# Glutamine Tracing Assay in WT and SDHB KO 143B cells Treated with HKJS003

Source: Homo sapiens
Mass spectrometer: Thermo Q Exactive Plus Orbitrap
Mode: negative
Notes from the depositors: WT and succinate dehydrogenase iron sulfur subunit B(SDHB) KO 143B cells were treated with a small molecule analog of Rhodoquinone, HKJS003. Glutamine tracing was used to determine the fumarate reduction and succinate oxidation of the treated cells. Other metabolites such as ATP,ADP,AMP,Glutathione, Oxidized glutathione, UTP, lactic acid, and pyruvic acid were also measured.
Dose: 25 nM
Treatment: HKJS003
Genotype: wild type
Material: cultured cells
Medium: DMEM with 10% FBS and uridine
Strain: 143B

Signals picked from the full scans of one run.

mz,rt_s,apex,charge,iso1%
133.065,632,5.8e4,-,-
158.943,633,1.3e5,-,-
136.961,633,8.0e4,-,-
169.123,633,7.3e4,-,-
88.987,635,9.6e4,-,-
161.913,635,6.5e4,-,-
116.042,635,5.7e4,-,-
123.030,636,8.7e4,-,-
91.930,636,6.5e4,-,-
84.027,636,6.5e4,-,-
93.045,636,5.9e4,-,-
117.020,638,3.0e5,-,-
89.013,638,2.8e5,-,-
155.036,638,1.9e5,-,-
237.089,638,1.9e5,-,-
185.046,638,1.9e5,-,-
226.073,638,1.8e5,-,-
241.084,638,1.8e5,-,-
230.105,638,1.7e5,-,-
229.084,638,1.6e5,-,-
148.062,638,1.5e5,-,-
230.068,638,1.5e5,-,-
170.046,638,1.5e5,-,-
177.041,638,1.4e5,-,-
115.029,638,1.4e5,-,-
236.024,638,1.3e5,-,-
218.068,638,1.3e5,-,-
251.105,638,1.2e5,-,-
244.084,638,1.2e5,-,-
149.054,638,1.2e5,-,-
224.094,638,1.2e5,-,-
172.070,638,1.2e5,-,-
117.045,638,1.2e5,-,-
187.073,638,1.1e5,-,-
158.054,638,1.0e5,-,-
269.116,638,1.0e5,-,-
197.083,638,1.0e5,-,-
227.068,638,9.9e4,-,-
238.074,638,9.6e4,-,-
97.003,638,9.6e4,-,-
108.032,638,9.4e4,-,-
222.078,638,9.1e4,-,-
239.069,638,9.1e4,-,-
201.089,638,9.1e4,-,-
258.100,638,8.7e4,-,-
106.036,638,8.1e4,-,-
197.058,638,8.0e4,-,-
167.057,638,7.9e4,-,-
106.044,638,7.9e4,-,-
271.095,638,7.7e4,-,-
149.082,638,7.7e4,-,-
220.084,638,7.5e4,-,-
126.019,638,7.4e4,-,-
122.071,638,7.2e4,-,-
231.089,638,7.0e4,-,-
188.082,638,6.9e4,-,-
180.041,638,6.9e4,-,-
111.044,638,6.9e4,-,-
233.068,638,6.8e4,-,-
195.067,638,6.7e4,-,-
199.098,638,6.3e4,-,-
238.085,638,6.3e4,-,-
242.069,638,6.2e4,-,-
190.081,638,6.2e4,-,-
226.085,638,6.1e4,-,-
278.116,638,6.0e4,-,-
281.116,638,6.0e4,-,-
229.073,638,5.9e4,-,-
296.127,638,5.9e4,-,-
253.121,638,5.8e4,-,-
238.109,638,5.6e4,-,-
297.111,638,5.3e4,-,-
196.928,639,6.8e4,-,-
162.959,639,6.5e4,-,-
166.974,640,1.1e5,-,-
220.084,640,8.7e4,-,-
266.901,640,8.5e4,-,-
116.042,640,7.3e4,-,-
90.027,640,6.9e4,-,-
118.050,643,5.3e4,-,-
307.578,645,6.8e4,-,-
112.998,645,6.0e4,-,-
116.079,645,5.8e4,-,-
275.089,645,1.0e5,-,-
622.177,647,1.3e5,-,-
621.180,647,1.0e5,-,-
675.075,647,6.0e4,-,-
616.163,648,3.3e5,-,-
611.146,648,2.8e5,1,55
273.002,648,8.8e4,-,-
308.077,648,8.2e4,1,16
668.065,648,7.6e4,-,-
669.062,648,6.8e4,1,39
151.039,648,6.2e4,-,-
133.065,648,6.0e4,-,-
305.069,648,5.9e4,2,29
673.081,648,1.2e5,-,-
672.084,648,9.6e4,-,-
615.155,648,6.3e4,-,-
614.157,648,6.2e4,-,-
674.079,649,1.1e5,-,-
138.970,649,9.2e4,-,-
130.094,649,7.6e4,-,-
122.071,649,7.4e4,-,-
141.066,649,7.1e4,-,-
95.060,649,6.0e4,-,-
137.054,649,5.8e4,-,-
99.008,649,5.5e4,-,-
227.093,649,5.3e4,-,-
261.073,649,3.0e5,1,7
229.047,649,2.3e5,1,6
667.066,649,7.6e4,-,-
678.097,649,5.7e4,-,-
248.054,649,5.1e4,-,-
623.175,651,6.9e4,-,-
164.115,651,6.2e4,-,-
252.068,651,5.8e4,-,-
275.018,652,2.5e5,1,4
104.024,652,2.0e5,-,-
174.937,652,1.3e5,-,-
118.004,652,1.2e5,-,-
109.003,652,1.2e5,-,-
146.046,652,1.2e5,-,-
119.035,652,1.1e5,-,-
216.919,652,1.1e5,-,-
123.030,652,1.1e5,-,-
94.040,652,1.0e5,-,-
164.065,652,9.3e4,-,-
207.088,652,9.2e4,-,-
101.034,652,8.9e4,-,-
201.089,652,8.6e4,-,-
123.038,652,8.4e4,-,-
192.077,652,8.0e4,-,-
218.105,652,8.0e4,-,-
182.056,652,7.9e4,-,-
197.058,652,7.8e4,-,-
174.041,652,7.5e4,-,-
84.027,652,7.4e4,-,-
92.032,652,6.9e4,-,-
268.096,652,6.9e4,-,-
215.057,652,6.8e4,-,-
93.045,652,6.6e4,-,-
121.003,652,6.5e4,-,-
130.050,652,6.3e4,-,-
186.067,652,6.3e4,-,-
206.068,652,6.1e4,-,-
123.067,652,6.1e4,-,-
134.054,652,5.8e4,-,-
217.084,652,5.7e4,-,-
165.066,652,5.5e4,-,-
131.061,652,5.1e4,-,-
216.909,654,1.5e5,-,-
98.955,654,1.5e5,-,-
196.885,654,1.5e5,-,-
194.927,654,1.1e5,-,-
212.057,654,1.1e5,-,-
188.094,654,9.4e4,-,-
144.019,654,8.6e4,-,-
119.043,654,8.3e4,-,-
160.070,654,8.0e4,-,-
194.936,654,7.6e4,-,-
181.051,654,6.5e4,-,-
153.066,654,6.4e4,-,-
168.077,654,6.4e4,-,-
316.890,654,5.9e4,-,-
187.081,654,5.7e4,-,-
273.111,654,5.6e4,-,-
118.941,655,1.8e5,-,-
251.962,655,1.2e5,-,-
504.930,655,2.1e5,1,24
550.937,656,5.1e4,1,27
402.996,658,8.8e4,-,-
376.984,658,5.5e4,-,-
201.089,659,9.5e4,-,-
130.022,659,8.7e4,-,-
88.003,659,7.2e4,-,-
93.000,659,6.9e4,-,-
136.961,659,5.7e4,-,-
298.004,659,5.7e4,-,-
215.057,659,5.4e4,-,-
132.028,661,2.7e5,-,-
113.014,661,2.0e5,-,-
131.025,661,1.5e5,-,-
87.035,661,1.2e5,-,-
372.971,661,8.3e4,-,-
80.010,661,7.9e4,-,-
197.040,661,7.8e4,-,-
86.032,661,7.2e4,-,-
184.954,661,6.6e4,-,-
183.138,661,5.4e4,-,-
180.989,662,5.5e4,-,-
117.020,664,1.8e5,-,-
297.000,664,6.2e4,-,-
290.946,664,5.6e4,-,-
294.994,665,1.8e5,-,-
299.007,665,1.2e5,-,-
212.057,665,8.6e4,-,-
215.068,665,7.1e4,-,-
131.043,665,6.7e4,-,-
136.891,665,6.1e4,-,-
